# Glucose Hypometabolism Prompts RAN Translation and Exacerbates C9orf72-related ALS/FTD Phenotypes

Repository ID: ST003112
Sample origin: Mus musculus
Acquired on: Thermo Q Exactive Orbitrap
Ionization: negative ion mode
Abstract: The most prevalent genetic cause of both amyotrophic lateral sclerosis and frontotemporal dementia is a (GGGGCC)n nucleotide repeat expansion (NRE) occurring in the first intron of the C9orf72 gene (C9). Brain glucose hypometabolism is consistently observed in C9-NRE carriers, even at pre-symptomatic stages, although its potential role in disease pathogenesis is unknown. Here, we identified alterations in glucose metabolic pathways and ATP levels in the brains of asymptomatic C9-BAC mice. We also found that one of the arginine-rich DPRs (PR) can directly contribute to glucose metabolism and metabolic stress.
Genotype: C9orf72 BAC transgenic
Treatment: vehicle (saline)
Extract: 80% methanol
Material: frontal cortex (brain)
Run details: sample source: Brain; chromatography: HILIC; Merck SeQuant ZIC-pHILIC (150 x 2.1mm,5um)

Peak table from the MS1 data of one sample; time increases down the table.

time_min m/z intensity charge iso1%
14.88 185.045 1.8e4 - -
14.91 358.054 2.1e5 1 11
14.91 122.025 1.6e5 - -
14.91 208.934 9.8e4 - -
14.91 235.953 6.2e4 - -
14.91 292.946 2.1e4 - -
14.93 319.063 2.4e5 1 9
14.93 176.936 2.2e4 - -
14.93 313.185 2.0e4 - -
14.93 562.856 1.7e4 - -
14.95 141.092 1.7e4 - -
14.97 227.101 1.0e5 - -
14.97 254.981 3.1e4 - -
14.97 139.051 3.1e4 - -
14.97 87.045 2.3e4 - -
14.97 189.030 1.9e4 - -
14.99 189.040 6.0e4 - -
14.99 135.031 4.6e4 - -
14.99 241.086 3.9e4 - -
14.99 265.057 3.1e4 - -
14.99 328.058 2.1e4 - -
14.99 138.031 2.0e4 - -
15.01 258.921 4.8e4 - -
15.01 262.057 2.6e4 - -
15.01 185.118 1.8e4 - -
15.04 191.005 4.5e4 - -
15.04 304.061 2.4e4 - -
15.04 153.056 1.7e4 - -
15.06 112.985 2.7e5 - -
15.06 191.008 9.1e4 - -
15.06 191.002 2.7e4 - -
15.06 117.075 2.6e4 - -
15.08 190.949 1.3e5 1 7
15.08 171.077 3.6e4 - -
15.08 273.023 2.8e4 - -
15.08 119.001 2.4e4 - -
15.08 88.012 1.8e4 - -
15.10 191.010 2.5e5 - -
15.10 125.900 5.1e4 - -
15.10 273.010 4.5e4 - -
15.10 213.002 4.5e4 - -
15.10 191.036 3.4e4 - -
15.10 310.978 2.5e4 - -
15.10 96.987 2.1e4 - -
15.10 295.003 1.9e4 - -
15.10 186.077 1.7e4 - -
15.10 232.988 1.7e4 - -
15.12 166.054 4.6e4 - -
15.12 340.923 3.0e4 - -
15.12 190.659 2.5e4 - -
15.12 173.068 2.3e4 - -
15.12 119.041 2.1e4 - -
15.14 129.039 2.0e5 - -
15.14 295.995 3.9e4 - -
15.14 119.069 2.3e4 - -
15.14 217.016 2.2e4 - -
15.17 135.031 3.4e4 - -
15.17 157.006 2.8e4 - -
15.17 138.031 2.3e4 - -
15.17 157.062 2.1e4 - -
15.17 121.041 1.8e4 - -
15.19 132.982 3.1e4 - -
15.19 149.945 2.3e4 - -
15.19 111.028 2.1e4 - -
15.21 293.997 1.7e5 - -
15.21 191.088 1.2e5 - -
15.21 528.925 2.8e4 - -
15.21 191.000 2.7e4 - -
15.21 163.051 1.7e4 - -
15.23 450.948 2.0e5 1 21
15.23 449.951 5.4e4 - -
15.23 125.900 5.2e4 - -
15.23 296.990 2.5e4 - -
15.23 191.384 1.8e4 - -
15.25 444.069 2.2e4 - -
15.25 158.910 2.0e4 - -
15.25 176.035 1.9e4 - -
15.27 191.091 8.6e4 - -
15.27 157.014 4.0e4 - -
15.27 296.998 2.1e4 - -
15.27 386.986 2.0e4 - -
15.27 185.056 1.8e4 - -
15.30 422.087 2.6e5 1 17
15.30 139.015 5.0e4 - -
15.30 135.031 3.7e4 - -
15.30 199.170 2.9e4 - -
15.30 408.890 2.4e4 - -
15.30 271.105 2.4e4 - -
15.32 223.025 4.4e4 - -
15.34 209.009 4.7e4 - -
15.34 190.991 2.0e4 - -
15.38 191.012 1.9e5 - -
15.38 462.067 1.7e5 1 17
15.40 269.518 6.5e4 2 19
15.40 260.513 3.6e4 - -
15.40 484.048 3.1e4 - -
15.40 128.030 2.4e4 - -
15.42 270.102 2.1e5 - -
15.42 308.507 9.1e4 2 25
15.42 119.030 3.0e4 - -
15.42 165.030 2.4e4 - -
15.42 169.051 2.0e4 - -
15.47 131.082 1.5e5 - -
15.47 271.081 4.6e4 - -
15.47 125.900 3.8e4 - -
15.47 375.066 1.9e4 - -
15.51 255.107 1.9e5 - -
15.51 174.102 3.3e4 - -
15.51 138.031 2.5e4 - -
15.51 348.912 2.2e4 - -
15.51 369.198 2.0e4 - -
15.51 156.078 1.9e4 - -
15.51 220.083 1.7e4 - -
15.53 293.063 3.7e4 - -
15.53 337.110 3.7e4 - -
15.53 143.046 2.2e4 - -
15.55 320.978 2.1e5 - -
15.55 308.072 2.2e4 - -
15.57 191.003 3.2e4 - -
15.57 119.000 2.1e4 - -
15.59 159.985 9.2e4 - -
15.59 174.992 6.1e4 - -
15.59 135.031 3.5e4 - -
15.59 173.045 2.6e4 - -
15.59 342.960 2.5e4 - -
15.59 347.069 2.3e4 - -
15.62 191.090 7.1e4 - -
15.62 295.996 3.4e4 - -
15.62 133.041 1.9e4 - -
15.64 190.952 5.3e4 - -
15.64 125.900 3.8e4 - -
15.64 202.026 2.0e4 - -
15.66 98.967 5.7e4 - -
15.66 94.030 5.3e4 - -
15.66 108.045 4.4e4 - -
15.66 119.070 2.1e4 - -
15.66 118.918 2.0e4 - -
15.68 161.009 8.3e4 - -
15.68 330.901 4.5e4 - -
15.70 312.891 4.1e4 - -
15.70 119.030 2.6e4 - -
15.72 190.949 6.0e4 - -
15.72 154.087 4.4e4 - -
15.72 414.876 1.9e4 - -
15.75 154.966 2.5e5 - -
15.75 191.088 4.5e4 - -
15.75 466.869 1.7e4 - -
15.77 406.902 2.0e5 1 22
15.77 432.126 1.7e5 1 18
15.77 562.857 2.2e4 - -
15.77 430.873 1.7e4 - -
15.79 388.892 3.4e4 - -
15.79 89.021 2.7e4 - -
15.81 155.071 2.7e4 - -
15.81 234.872 1.8e4 - -
15.83 484.879 6.2e4 - -
15.83 240.871 3.5e4 - -
15.83 209.030 2.5e4 - -
15.83 318.848 1.8e4 - -
15.83 302.000 1.8e4 - -
15.86 116.983 5.1e4 - -
15.86 223.025 4.6e4 - -
15.86 229.954 3.1e4 - -
15.86 119.030 2.8e4 - -
15.86 133.052 2.0e4 - -
15.86 237.871 1.7e4 - -
15.88 404.131 1.1e5 1 18
15.88 139.007 3.9e4 - -
15.88 408.901 2.4e4 - -
15.88 238.870 2.0e4 - -
15.90 127.004 6.7e4 - -
15.90 262.953 2.8e4 - -
15.90 203.023 2.2e4 - -
15.92 390.115 3.2e4 - -
15.92 128.030 2.1e4 - -
15.92 370.869 2.1e4 - -
15.92 231.949 1.8e4 - -
15.94 202.943 4.1e4 - -
15.94 579.027 3.2e4 - -
15.97 171.066 5.4e4 - -
15.97 292.891 3.5e4 - -
15.97 128.039 2.4e4 - -
15.99 197.009 2.9e4 - -
15.99 119.031 2.7e4 - -
15.99 189.004 2.7e4 - -
16.01 294.029 1.8e4 - -
16.06 125.900 3.6e4 - -
16.06 283.028 1.7e4 - -
16.08 237.007 2.5e5 1 7
16.08 85.029 2.2e5 - -
16.12 151.061 4.8e4 - -
16.15 119.069 2.0e4 - -
16.19 119.030 3.1e4 - -
16.21 248.023 3.8e4 - -
16.24 174.962 2.7e4 - -
16.26 209.934 2.3e4 - -
16.28 282.958 4.3e4 - -
16.28 206.997 2.8e4 - -
16.30 131.035 1.6e5 - -
16.30 125.900 3.1e4 - -
16.33 141.022 2.3e4 - -
16.37 174.955 1.2e5 - -
16.37 128.072 1.9e4 - -
16.37 140.072 1.9e4 - -
16.40 112.999 2.2e5 - -
16.40 142.020 1.8e5 - -
16.40 154.947 1.2e5 - -
16.40 141.011 2.7e4 - -
16.40 125.900 2.5e4 - -
16.42 120.035 8.4e4 - -
16.42 158.993 5.2e4 - -
16.42 112.015 2.5e4 - -
16.42 119.000 2.1e4 - -
16.42 140.973 1.8e4 - -
16.44 310.902 7.4e4 - -
16.44 213.026 3.9e4 - -
16.46 125.044 3.1e4 - -
16.49 141.022 2.6e4 - -
16.49 274.881 2.5e4 - -
16.53 239.140 2.9e4 - -
16.55 119.038 5.5e4 - -
16.55 179.035 4.3e4 - -
16.55 387.026 3.6e4 - -
16.55 119.040 3.1e4 - -
16.58 233.924 4.0e4 - -
16.58 223.025 2.9e4 - -
16.60 345.015 3.1e4 - -
16.65 237.124 6.3e4 - -
16.69 115.040 2.1e5 - -
16.69 142.996 7.1e4 - -
16.69 364.960 3.1e4 - -
16.69 125.900 2.8e4 - -
16.69 127.001 2.7e4 - -
16.69 141.022 2.5e4 - -
16.69 94.993 1.7e4 - -
16.71 292.958 5.3e4 - -
16.71 119.031 3.1e4 - -
16.71 141.012 2.0e4 - -
16.71 95.980 1.7e4 - -
16.76 434.928 2.9e4 - -
16.78 89.028 1.8e4 - -
16.80 232.925 2.5e5 - -
16.80 173.957 1.7e5 - -
16.80 181.009 9.0e4 - -
16.80 168.067 2.2e4 - -
16.85 114.936 7.2e4 - -
16.85 125.900 2.4e4 - -
16.87 237.004 2.7e4 - -
16.87 123.045 1.8e4 - -
16.92 208.934 2.1e5 - -
16.92 117.929 3.0e4 - -
16.92 334.969 2.3e4 - -
16.94 122.025 1.9e5 - -
16.94 286.912 6.5e4 - -
16.94 143.021 3.7e4 - -
16.94 148.040 1.9e4 - -
16.94 180.030 1.9e4 - -
16.96 237.950 3.1e4 - -
16.99 210.932 8.5e4 - -
16.99 305.023 7.3e4 - -
16.99 169.098 4.7e4 - -
16.99 263.012 4.6e4 - -
16.99 352.105 1.8e4 - -
17.01 452.939 3.0e4 - -
17.01 125.900 2.4e4 - -
17.03 288.909 3.1e4 - -
17.03 311.902 1.9e4 - -
17.05 292.946 8.4e4 - -
17.05 233.978 4.8e4 - -
17.08 119.039 4.3e4 - -
17.08 141.023 3.2e4 - -
17.08 119.031 3.1e4 - -
17.08 128.040 2.5e4 - -
17.10 99.009 9.8e4 - -
17.10 261.017 2.1e4 - -
17.17 196.903 3.6e4 - -
17.17 410.987 1.7e4 - -
17.19 250.948 4.0e4 - -
17.19 234.921 3.0e4 - -
17.21 154.947 1.2e5 - -
17.21 119.031 3.4e4 - -
17.21 178.051 2.2e4 - -
17.24 204.970 3.6e4 - -
17.26 100.986 5.3e4 - -
17.26 144.975 1.8e4 - -
17.28 114.936 6.7e4 - -
17.28 273.883 5.5e4 - -
17.28 350.860 5.3e4 1 31
17.28 172.970 3.7e4 - -
17.28 125.900 3.1e4 - -
17.28 314.930 2.6e4 - -
17.28 391.908 2.3e4 - -
17.28 162.983 2.3e4 - -
17.30 272.883 2.6e5 - -
17.30 109.041 1.4e5 - -
17.30 192.911 4.9e4 - -
17.30 214.969 1.9e4 - -
17.33 116.972 4.3e4 - -
17.33 119.001 1.8e4 - -
17.35 313.931 1.5e5 - -
17.35 234.976 3.4e4 - -
17.35 254.961 2.5e4 - -
17.35 143.991 2.0e4 - -
17.37 320.062 2.1e5 1 13
17.37 302.052 6.0e4 - -
17.37 117.056 5.0e4 - -
17.37 236.953 3.7e4 - -
17.40 170.997 8.8e4 - -
17.40 180.017 4.0e4 - -
17.40 328.984 2.8e4 - -
17.40 534.887 2.4e4 - -
17.40 488.905 2.2e4 - -
17.40 342.044 1.8e4 - -
17.42 116.929 2.5e5 - -
17.42 195.906 1.4e5 1 12
17.42 137.036 8.4e4 - -
17.42 150.056 3.3e4 - -
17.42 89.047 2.0e4 - -
17.42 118.041 1.7e4 - -
17.44 299.001 5.9e4 - -
17.46 202.943 3.7e4 - -
17.49 117.039 1.7e4 - -
17.51 214.981 1.0e5 - -
17.51 89.028 1.8e4 - -
17.53 223.020 1.7e5 - -
17.53 470.895 2.2e4 - -
17.53 141.061 1.7e4 - -
